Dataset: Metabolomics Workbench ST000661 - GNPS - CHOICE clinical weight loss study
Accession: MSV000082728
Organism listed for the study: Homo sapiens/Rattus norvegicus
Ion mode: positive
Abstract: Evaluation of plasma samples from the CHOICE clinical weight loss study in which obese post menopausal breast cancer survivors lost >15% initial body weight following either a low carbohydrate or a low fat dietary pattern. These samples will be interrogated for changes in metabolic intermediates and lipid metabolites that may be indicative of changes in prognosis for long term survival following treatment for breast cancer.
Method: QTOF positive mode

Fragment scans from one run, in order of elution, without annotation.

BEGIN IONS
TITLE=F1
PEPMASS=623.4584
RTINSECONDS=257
623.4621 100
523.3860 4
447.4167 4
429.2233 11
371.0516 25
344.2340 7
59.0713 15
59.0623 21
END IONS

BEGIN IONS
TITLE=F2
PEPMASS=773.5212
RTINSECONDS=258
737.4548 5
713.3813 40
608.5012 17
579.4781 14
579.4559 100
579.4272 14
195.0370 22
184.0722 23
116.9668 2
END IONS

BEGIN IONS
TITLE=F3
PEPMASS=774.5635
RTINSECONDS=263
774.5645 100
772.1266 1
757.9202 1
756.5550 50
754.1637 1
714.3911 1
512.3449 1
277.1821 1
195.0369 1
186.0816 1
185.0801 1
184.0723 22
END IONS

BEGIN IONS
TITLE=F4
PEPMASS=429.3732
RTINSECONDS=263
429.3693 100
371.0579 72
371.0435 34
329.0065 26
235.0674 25
195.0334 42
193.0202 12
163.1098 5
116.9665 17
59.0597 1
END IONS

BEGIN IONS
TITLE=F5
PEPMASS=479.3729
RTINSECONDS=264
479.3694 100
461.3587 13
451.2081 10
423.3059 12
419.3406 9
417.3887 15
375.3258 12
372.0978 19
356.0680 31
314.9806 8
282.0485 18
279.0923 5
224.0609 4
223.0679 7
221.0851 4
219.2161 4
208.0321 4
207.0307 6
169.0835 6
159.1197 4
153.0575 6
151.0754 6
END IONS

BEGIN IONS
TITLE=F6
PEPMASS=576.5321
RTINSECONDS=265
559.4734 100
557.7245 2
541.4632 14
523.4525 6
461.3646 3
447.3445 4
403.3522 2
375.3298 3
293.2489 2
291.2280 1
279.2317 58
261.2211 2
223.1690 2
209.1520 2
195.1379 2
173.1335 2
163.1496 2
151.1478 2
137.1319 2
123.1164 2
95.0865 3
81.0719 3
END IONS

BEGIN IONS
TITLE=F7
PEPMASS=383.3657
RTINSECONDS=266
383.3679 100
339.0031 22
324.2266 4
323.0440 9
322.9812 7
278.9674 8
243.1660 4
201.1631 5
175.1486 9
163.1455 10
161.1414 5
161.1252 5
159.1127 3
147.1225 9
145.0620 6
133.1029 11
95.0956 5
93.0734 6
81.0723 6
71.0539 3
69.0510 4
67.0600 4
END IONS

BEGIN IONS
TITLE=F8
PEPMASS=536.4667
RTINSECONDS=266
536.4630 100
519.1473 12
503.1127 12
478.1938 32
460.1889 8
450.2047 2
441.9922 4
441.1296 10
281.0564 5
281.0497 12
195.0356 7
147.0609 1
85.0285 3
END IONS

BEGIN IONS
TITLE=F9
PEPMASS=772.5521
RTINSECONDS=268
772.5431 100
754.4808 1
713.4511 1
713.4210 1
712.4313 1
668.2722 1
653.4401 1
653.4064 2
652.4064 1
623.3903 2
609.3927 1
476.2628 1
476.2402 1
475.2602 1
417.1899 3
416.1844 3
184.0734 14
END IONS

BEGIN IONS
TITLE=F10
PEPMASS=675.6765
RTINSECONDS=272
675.6786 13
673.3912 3
657.5346 2
615.4256 4
338.3434 36
321.3158 7
303.3022 3
268.2637 2
186.0785 17
185.0767 36
184.0727 100
125.0006 5
END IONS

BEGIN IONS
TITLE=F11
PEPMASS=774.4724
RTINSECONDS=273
774.4706 100
756.5587 82
715.4527 3
715.3999 3
714.4191 9
184.0763 21
END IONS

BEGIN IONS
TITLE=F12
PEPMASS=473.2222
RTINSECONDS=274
473.2223 39
417.1599 100
415.8462 1
387.1489 1
361.0966 11
305.0343 5
229.0025 5
225.0667 1
210.9917 3
165.0311 5
159.0203 2
147.1170 4
147.0205 12
129.0109 1
117.0105 2
57.0735 1
END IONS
